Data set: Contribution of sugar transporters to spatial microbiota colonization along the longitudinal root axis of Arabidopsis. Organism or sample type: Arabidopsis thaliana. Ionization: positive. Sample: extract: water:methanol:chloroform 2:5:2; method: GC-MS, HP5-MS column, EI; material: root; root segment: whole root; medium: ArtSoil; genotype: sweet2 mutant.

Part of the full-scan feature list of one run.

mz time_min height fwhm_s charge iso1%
218.1 17.91 4.9e3 2 - -
101.0 17.91 3.9e3 2 - -
116.0 17.91 3.7e3 2 - -
130.0 17.91 3.6e3 2 - -
211.0 17.91 3.0e3 2 - -
186.0 17.91 2.9e3 2 - -
105.0 17.91 2.8e3 3 - -
231.0 17.91 2.6e3 2 - -
203.0 17.91 2.6e3 2 - -
158.0 17.91 2.2e3 2 - -
219.1 17.91 2.2e3 2 - -
228.0 17.91 2.1e3 2 - -
243.0 17.91 1.8e3 3 - -
247.1 17.92 1.6e4 2 1 23
133.0 17.92 8.9e3 3 - -
191.0 17.92 7.1e3 2 - -
331.1 17.92 5.4e3 2 1 37
230.1 17.92 3.2e3 2 - -
189.0 17.92 2.9e3 2 - -
283.0 17.92 2.8e3 2 - -
407.2 17.92 2.2e3 2 1 42
225.0 17.92 2.0e3 2 - -
376.1 17.92 1.8e3 2 - -
244.1 17.92 1.8e3 2 - -
314.1 17.92 6.4e3 2 - -
305.1 17.92 2.3e3 2 1 33
470.2 17.99 2.4e3 2 1 49
285.2 18.01 3.5e3 2 1 26
267.1 18.01 2.5e3 2 - -
417.2 18.02 3.2e3 2 1 40
245.0 18.02 2.9e3 2 - -
205.0 18.02 2.7e3 3 - -
97.0 18.02 1.9e3 8 - -
299.1 18.05 8.8e3 2 1 30
247.1 18.05 3.3e3 2 1 28
387.1 18.05 8.3e3 2 1 37
315.1 18.05 3.7e3 3 1 31
357.1 18.05 3.1e3 1 1 23
71.1 18.09 4.8e3 3 - -
85.1 18.09 4.0e3 2 - -
99.0 18.09 1.9e3 3 - -
204.1 18.17 6.7e3 2 - -
219.1 18.17 2.6e3 2 - -
292.1 18.18 2.8e3 2 - -
305.1 18.18 2.5e3 2 1 34
239.1 18.20 3.1e3 2 - -
145.0 18.23 2.6e3 3 - -
87.0 18.23 2.4e3 4 - -
295.1 18.24 1.4e4 2 1 33
505.1 18.24 8.4e3 2 1 46
415.1 18.24 7.0e3 2 - -
401.0 18.24 6.3e3 2 1 40
279.1 18.24 3.1e3 2 - -
402.9 18.24 2.4e3 2 1 28
339.0 18.24 2.4e3 2 1 37
417.0 18.24 2.3e3 2 1 39
458.9 18.24 1.9e3 2 1 41
325.9 18.24 1.9e3 2 - -
341.0 18.24 1.5e4 2 1 38
431.1 18.24 1.5e4 2 1 29
267.0 18.24 8.1e3 2 1 27
327.0 18.24 6.5e3 2 1 28
369.1 18.24 6.3e3 2 1 39
325.0 18.24 4.4e3 2 - -
265.0 18.24 3.9e3 2 - -
399.0 18.24 3.3e3 2 1 35
416.0 18.24 3.2e3 2 - -
461.0 18.24 2.6e3 2 1 36
474.9 18.24 2.5e3 2 1 49
489.1 18.24 1.9e3 2 - -
371.0 18.24 1.9e3 2 1 37
209.0 18.24 4.4e3 3 1 26
206.0 18.24 2.6e3 2 - -
217.1 18.25 1.6e4 3 - -
191.0 18.25 1.4e4 3 1 21
205.1 18.25 8.9e3 2 - -
103.0 18.25 7.2e3 3 - -
204.1 18.25 6.8e3 3 - -
307.1 18.25 6.5e3 2 1 30
259.1 18.25 4.7e3 2 1 24
319.1 18.25 4.6e3 2 - -
218.1 18.25 4.5e3 3 - -
262.1 18.25 4.1e3 2 - -
219.1 18.25 2.8e3 2 - -
189.0 18.25 2.5e3 3 - -
320.1 18.25 1.8e3 2 - -
331.1 18.25 9.6e3 2 1 37
421.2 18.25 4.7e3 2 1 40
305.1 18.25 3.4e3 3 - -
97.0 18.25 2.0e3 7 - -
263.1 18.25 1.9e3 2 - -
169.0 18.25 1.8e3 3 - -
369.3 18.36 4.2e3 2 1 26
132.0 18.36 3.4e3 2 - -
145.0 18.36 1.8e3 2 - -
117.0 18.37 5.6e3 2 - -
218.1 18.38 3.8e3 3 - -
319.1 18.41 1.8e3 2 - -
307.1 18.41 2.0e3 2 1 28
262.0 18.41 1.8e3 2 - -
218.1 18.47 1.8e3 2 - -
182.1 18.48 2.3e3 2 - -
270.1 18.52 2.1e3 2 - -
197.0 18.52 3.5e3 2 1 20
233.0 18.52 2.0e3 2 - -
271.0 18.52 1.8e3 2 - -
331.1 18.52 3.0e3 2 - -
315.1 18.55 1.5e4 2 1 28
299.1 18.55 1.4e4 2 1 26
389.1 18.55 4.0e3 2 1 31
343.1 18.55 2.2e3 2 1 39
246.0 18.55 1.8e3 2 - -
192.0 18.55 1.7e3 2 - -
217.1 18.56 9.5e3 7 - -
387.1 18.56 7.0e3 2 1 40
305.1 18.56 2.2e3 2 - -
432.1 18.56 1.8e3 1 - -
129.0 18.58 5.7e3 3 - -
201.0 18.58 2.2e3 2 - -
91.0 18.60 2.3e3 3 - -
243.0 18.60 1.9e3 5 - -
245.0 18.60 1.7e3 2 - -
221.0 18.63 3.2e3 2 - -
204.1 18.64 8.7e3 2 - -
361.1 18.64 2.7e3 2 1 29
205.0 18.64 2.7e3 2 - -
245.0 18.69 1.8e3 2 - -
129.0 18.71 6.1e3 2 - -
201.0 18.71 3.8e3 2 1 22
67.0 18.73 1.7e3 19 - -
83.0 18.74 2.0e3 3 - -
97.0 18.74 2.2e3 5 - -
205.0 18.77 4.3e3 2 - -
360.1 18.77 6.4e3 2 - -
245.0 18.77 2.8e3 2 - -
361.1 18.77 2.6e3 2 - -
521.2 18.77 2.0e3 1 1 45
430.2 18.78 6.0e3 2 1 41
520.2 18.78 3.3e3 2 - -
132.0 18.92 1.8e3 4 - -
205.0 18.95 3.3e3 2 - -
204.1 18.95 1.2e4 2 - -
361.2 18.95 6.0e3 2 1 34
129.0 19.01 7.8e3 3 - -
130.0 19.01 5.9e3 2 - -
215.0 19.01 3.1e3 2 - -
243.1 19.01 3.0e3 2 - -
115.0 19.01 3.0e3 5 - -
408.1 19.01 1.8e3 1 1 34
289.1 19.01 4.0e3 1 1 28
407.2 19.01 3.8e3 2 - -
143.0 19.01 3.4e3 3 - -
259.1 19.01 3.0e3 2 1 27
305.1 19.01 2.0e3 3 - -
101.0 19.01 1.8e3 6 - -
171.0 19.01 1.8e3 3 - -
203.0 19.03 1.8e3 3 - -
191.0 19.03 9.7e3 3 1 17
83.0 19.03 1.8e3 4 - -
117.0 19.04 1.0e4 5 - -
218.1 19.04 7.0e3 3 - -
319.1 19.04 5.1e3 3 1 35
231.1 19.04 4.7e3 3 - -
157.0 19.04 4.5e3 3 1 20
245.1 19.04 4.1e3 3 - -
189.0 19.04 3.7e3 3 - -
257.1 19.04 3.6e3 2 1 24
219.1 19.04 3.3e3 3 - -
229.1 19.04 2.5e3 3 - -
273.1 19.04 1.1e4 2 1 30
363.2 19.04 1.0e4 2 - -
364.2 19.04 4.3e3 2 - -
183.0 19.04 3.7e3 2 1 19
155.0 19.04 2.9e3 3 - -
159.0 19.04 2.1e3 3 - -
247.1 19.04 2.0e3 2 1 27
118.0 19.04 1.8e3 2 - -
383.4 19.04 4.5e3 1 1 28
365.2 19.04 2.1e3 3 - -
116.0 19.06 2.7e3 2 - -
161.0 19.06 2.3e3 2 1 21
289.1 19.10 3.1e3 2 1 28
84.1 19.10 2.9e3 2 - -
172.1 19.10 1.0e4 2 1 20
271.1 19.10 5.7e3 2 1 28
169.0 19.10 5.5e3 2 1 19
243.1 19.10 4.8e3 2 1 29
200.1 19.10 3.8e3 2 - -
100.0 19.10 2.5e3 2 - -
156.1 19.10 2.1e3 2 - -
82.0 19.10 1.8e3 2 - -
103.0 19.11 7.0e3 4 1 14
331.1 19.11 2.4e3 3 - -
319.1 19.11 2.7e3 2 - -
369.1 19.13 8.8e3 2 1 37
415.0 19.13 8.7e3 2 1 41
327.0 19.13 8.2e3 2 1 28
505.2 19.13 7.1e3 2 1 36
205.1 19.13 6.4e3 3 - -
265.0 19.13 4.9e3 2 - -
460.9 19.13 3.2e3 2 1 39
145.1 19.13 3.2e3 2 - -
577.2 19.13 2.7e3 2 1 48
431.1 19.13 1.4e4 2 1 28
267.0 19.13 9.9e3 2 1 27
401.0 19.13 7.0e3 2 1 44
324.9 19.13 4.7e3 2 - -
279.0 19.13 3.9e3 2 - -
399.0 19.13 3.5e3 2 - -
339.0 19.13 3.1e3 2 - -
489.1 19.13 2.5e3 2 1 50
403.0 19.13 2.3e3 2 1 33
475.0 19.13 2.2e3 2 1 51
325.9 19.13 2.0e3 2 - -
250.9 19.13 1.8e3 2 1 29
535.0 19.13 1.8e3 2 1 41
175.0 19.26 2.1e3 2 - -
204.1 19.26 7.9e3 3 - -
361.1 19.27 2.8e3 3 - -
331.1 19.28 1.8e3 3 - -
219.1 19.28 1.9e3 4 - -
91.0 19.32 3.3e3 2 - -
206.1 19.32 2.2e3 2 - -
85.1 19.33 3.3e3 3 - -
371.3 19.33 1.0e4 1 1 27
71.1 19.33 4.5e3 2 - -
239.2 19.33 2.5e3 2 - -
203.0 19.33 2.0e3 2 - -
99.0 19.33 2.0e3 2 - -
299.0 19.44 2.2e3 3 1 29
361.1 19.46 3.3e3 2 1 36
221.0 19.51 2.7e3 2 - -
218.1 19.51 8.0e3 2 - -
246.1 19.51 7.0e3 2 1 27
219.0 19.51 3.0e3 2 - -
128.0 19.51 2.7e3 3 - -
355.1 19.51 2.1e3 2 1 38
258.1 19.51 2.0e3 2 - -
260.1 19.51 1.8e3 2 1 28
232.1 19.52 6.0e3 2 1 27
345.1 19.52 2.8e3 2 - -
373.2 19.52 2.3e3 1 1 28
273.1 19.52 1.9e3 2 - -
70.0 19.52 1.9e3 3 - -
142.0 19.52 1.8e3 2 - -
157.0 19.52 1.8e3 2 - -
117.0 19.58 6.6e3 2 - -
132.0 19.58 3.2e3 2 - -
145.0 19.58 2.6e3 2 - -
397.3 19.59 4.3e3 1 1 32
361.1 19.60 2.8e3 2 1 34
204.1 19.66 7.0e3 2 - -
361.1 19.76 1.9e3 3 - -
129.0 19.77 1.3e4 4 - -
201.1 19.77 3.0e3 2 - -
130.0 19.77 2.5e3 5 - -
85.0 19.95 5.0e3 3 - -
125.0 19.95 1.8e3 3 - -
69.0 19.96 1.6e4 2 - -
307.1 19.96 1.2e4 2 1 31
81.0 19.96 1.1e4 2 - -
102.1 19.96 1.0e4 2 - -
89.0 19.96 8.8e3 2 - -
109.0 19.96 8.6e3 2 1 12
115.0 19.96 8.4e3 2 - -
201.0 19.96 8.1e3 2 - -
156.0 19.96 7.5e3 2 - -
289.1 19.96 7.2e3 2 - -
153.0 19.96 7.0e3 2 - -
139.0 19.96 6.4e3 2 - -
181.0 19.96 6.4e3 2 - -
151.0 19.96 5.6e3 2 1 20
87.0 19.96 4.7e3 2 - -
373.1 19.96 4.7e3 2 - -
167.0 19.96 4.6e3 2 - -
256.0 19.96 4.1e3 2 - -
278.1 19.96 3.1e3 2 - -
182.0 19.96 2.5e3 2 - -
379.1 19.96 2.2e3 2 - -
213.0 19.96 2.0e3 2 - -
165.0 19.96 2.0e3 3 - -
310.9 19.96 1.9e3 2 1 33
466.2 19.96 1.8e3 2 - -
106.0 19.96 1.8e3 3 - -
293.1 19.96 1.6e4 2 1 29
233.1 19.96 1.6e4 2 - -
183.0 19.96 1.5e4 2 1 16
101.0 19.96 1.5e4 2 - -
227.1 19.96 1.3e4 2 - -
145.0 19.96 1.3e4 2 - -
317.1 19.96 1.2e4 2 - -
199.1 19.96 1.2e4 2 1 24
142.1 19.96 1.2e4 2 - -
177.0 19.96 1.2e4 2 1 20
127.0 19.96 1.2e4 3 - -
163.0 19.96 1.1e4 2 - -
292.1 19.96 1.1e4 2 - -
173.0 19.96 1.1e4 2 1 21
113.0 19.96 1.0e4 2 - -
175.0 19.96 1.0e4 2 1 21
265.0 19.96 1.0e4 2 - -
116.0 19.96 9.3e3 2 - -
141.0 19.96 8.9e3 2 - -
303.1 19.96 8.9e3 2 - -
255.1 19.96 8.3e3 2 - -
318.2 19.96 7.4e3 2 - -
242.1 19.96 7.1e3 2 - -
161.0 19.96 7.0e3 2 - -
304.1 19.96 6.5e3 2 - -
463.2 19.96 6.2e3 2 - -
187.0 19.96 6.2e3 2 - -
234.1 19.96 5.8e3 2 - -
359.1 19.96 5.7e3 2 - -
202.1 19.96 5.7e3 2 - -
185.0 19.96 5.1e3 2 1 21
335.1 19.96 4.9e3 2 1 37
374.1 19.96 4.9e3 2 - -
277.1 19.96 4.8e3 2 - -
228.1 19.96 4.8e3 2 - -
99.0 19.96 4.5e3 2 - -
377.1 19.96 4.0e3 2 - -
111.0 19.96 3.8e3 2 - -
154.0 19.96 3.6e3 2 - -
465.2 19.96 3.4e3 2 - -
266.1 19.96 3.2e3 2 - -
88.0 19.96 3.1e3 2 - -
67.0 19.96 2.8e3 3 - -
61.0 19.96 2.5e3 3 1 11
164.0 19.96 2.5e3 2 - -
280.1 19.96 2.5e3 2 - -
375.1 19.96 2.4e3 2 1 40
481.2 19.96 2.4e3 2 1 38
405.1 19.96 2.2e3 2 - -
140.0 19.96 2.1e3 2 - -
378.1 19.96 2.1e3 2 - -
160.0 19.96 2.0e3 2 - -
285.0 19.96 2.0e3 2 - -
393.1 19.96 2.0e3 2 1 43
195.0 19.96 1.8e3 2 - -
267.0 19.96 1.3e4 2 1 27
415.1 19.96 1.1e4 2 1 40
401.0 19.96 9.0e3 2 1 38
279.1 19.96 6.9e3 2 - -
325.0 19.96 6.8e3 2 1 33
505.1 19.96 6.6e3 2 1 37
464.2 19.96 5.6e3 2 - -
275.1 19.96 5.2e3 2 1 18
263.1 19.96 5.1e3 3 1 28
83.0 19.96 4.3e3 2 - -
467.2 19.96 4.2e3 2 1 40
339.0 19.96 4.0e3 2 - -
403.0 19.96 3.6e3 2 1 24
417.1 19.96 3.3e3 2 1 37
235.0 19.96 3.3e3 2 1 24
475.0 19.96 3.0e3 2 1 51
290.1 19.96 2.8e3 2 - -
114.0 19.96 2.7e3 2 - -
310.1 19.96 2.4e3 2 - -
288.1 19.96 2.0e3 2 - -
459.0 19.96 2.0e3 2 1 48
340.0 19.96 1.9e3 2 - -
211.0 19.96 1.8e3 2 - -
369.1 19.97 1.2e4 2 1 40
327.0 19.97 8.0e3 2 - -
399.0 19.97 3.9e3 2 - -
327.9 19.97 3.3e3 2 - -
461.0 19.97 2.9e3 2 1 49
489.1 19.97 2.8e3 2 1 50
577.2 19.97 2.4e3 2 1 51
413.0 19.97 2.3e3 2 - -
287.1 19.97 2.2e3 3 - -
535.0 19.97 1.9e3 2 1 56
251.0 19.97 1.8e3 2 - -
400.0 19.97 1.9e3 2 - -
270.1 19.98 4.7e3 1 - -
197.0 19.98 1.0e4 2 1 20
284.1 20.00 5.3e3 2 - -
97.0 20.01 3.7e3 3 - -
201.1 20.01 9.0e3 2 - -
313.2 20.01 6.2e3 1 1 35
213.1 20.01 5.0e3 2 1 21
145.1 20.01 4.4e3 2 - -
83.1 20.01 4.0e3 2 - -
95.0 20.01 3.8e3 2 - -
159.0 20.01 2.9e3 2 - -
139.0 20.01 2.4e3 2 - -
82.1 20.01 1.9e3 2 - -
329.2 20.02 5.3e3 2 1 32
71.1 20.02 4.6e3 2 - -
111.1 20.02 3.9e3 2 - -
98.0 20.02 3.0e3 2 - -
297.2 20.02 2.7e3 1 - -
112.1 20.02 2.3e3 2 - -
84.0 20.02 2.3e3 2 - -
172.0 20.02 1.8e3 2 - -
70.0 20.02 2.7e3 2 - -
469.3 20.02 2.1e3 1 1 41
231.1 20.10 4.1e3 2 - -
159.0 20.10 4.3e3 2 - -
70.1 20.10 3.7e3 2 - -
